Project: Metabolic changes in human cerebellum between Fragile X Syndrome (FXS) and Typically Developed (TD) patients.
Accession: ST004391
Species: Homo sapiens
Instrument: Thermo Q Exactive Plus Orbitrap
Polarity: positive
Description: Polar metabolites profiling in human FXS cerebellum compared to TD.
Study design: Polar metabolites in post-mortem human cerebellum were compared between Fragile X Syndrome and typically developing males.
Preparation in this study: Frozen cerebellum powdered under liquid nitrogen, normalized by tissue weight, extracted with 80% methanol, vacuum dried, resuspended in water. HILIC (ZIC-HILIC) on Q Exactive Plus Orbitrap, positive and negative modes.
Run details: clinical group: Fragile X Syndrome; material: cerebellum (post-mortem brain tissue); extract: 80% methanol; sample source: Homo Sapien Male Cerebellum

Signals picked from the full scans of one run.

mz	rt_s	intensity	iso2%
130.159	741	7.0e5	-
147.113	741	5.8e5	-
137.071	741	3.9e5	-
123.041	744	3.1e5	-
133.076	744	2.7e5	-
104.071	748	2.9e5	-
147.113	750	1.6e6	-
130.086	751	7.2e5	-
130.159	751	7.0e5	-
250.051	751	3.7e5	8
84.081	751	2.0e5	-
191.103	751	1.6e5	-
111.092	753	3.7e5	-
122.081	754	2.2e6	-
90.092	756	4.9e5	-
111.092	759	3.5e5	-
74.097	764	7.4e6	-
175.119	767	2.1e6	-
74.097	769	7.2e6	-
95.061	769	3.3e5	-
322.077	769	2.4e5	-
111.092	770	4.1e5	-
89.079	772	2.6e5	-
90.092	776	5.0e5	-
88.076	778	5.4e6	-
175.119	779	7.8e6	-
74.097	780	7.4e6	-
197.101	780	2.5e5	-
123.041	783	3.0e5	-
130.159	785	7.0e5	-
90.092	789	4.9e5	-
111.092	789	4.0e5	-
122.081	791	1.9e6	-
104.071	791	2.8e5	-
88.076	792	5.5e6	-
133.076	793	2.7e5	-
122.081	795	2.0e6	-
123.041	795	2.9e5	-
95.061	796	3.1e5	-
74.097	798	7.7e6	-
88.076	798	5.4e6	-
123.055	798	3.3e5	-
113.108	799	2.0e6	-
111.092	799	3.8e5	-
100.112	801	6.8e5	-
130.159	804	7.0e5	-
113.108	807	1.8e6	-
111.092	807	4.0e5	-
123.041	807	3.1e5	-
133.076	808	2.8e5	-
128.954	809	2.5e5	-
90.092	815	5.0e5	-
158.986	818	7.9e5	-
123.055	818	3.1e5	-
123.040	820	3.1e5	-
171.113	821	7.2e5	-
74.097	825	7.6e6	-
90.092	828	4.7e5	-
122.081	830	2.0e6	-
74.097	833	7.3e6	-
95.061	833	3.1e5	-
113.108	834	1.9e6	-
130.159	834	6.7e5	-
123.040	836	3.1e5	-
74.097	837	7.4e6	-
123.055	840	3.2e5	-
88.076	843	5.4e6	-
130.159	843	7.0e5	-
118.086	843	3.6e5	-
111.092	844	3.8e5	-
74.097	847	7.3e6	-
90.092	849	5.2e5	-
88.076	854	5.4e6	-
113.108	854	1.8e6	-
133.076	856	2.9e5	-
74.097	859	7.1e6	-
123.041	859	3.2e5	-
128.954	860	2.6e5	-
74.097	862	7.9e6	-
171.113	862	7.0e5	-
104.071	862	2.8e5	-
130.159	863	7.0e5	-
74.097	865	7.6e6	-
122.081	866	1.9e6	-
113.108	868	1.8e6	-
111.092	868	4.3e5	-
123.055	868	3.9e5	-
95.061	868	3.1e5	-
90.092	870	5.1e5	-
113.108	875	1.8e6	-
130.159	875	7.1e5	-
133.076	876	2.9e5	-
113.108	882	1.8e6	-
88.076	884	5.7e6	-
123.055	885	3.4e5	-
111.092	888	4.2e5	-
133.076	894	3.0e5	-
83.061	894	2.8e5	-
88.076	895	5.6e6	-
113.108	897	1.7e6	-
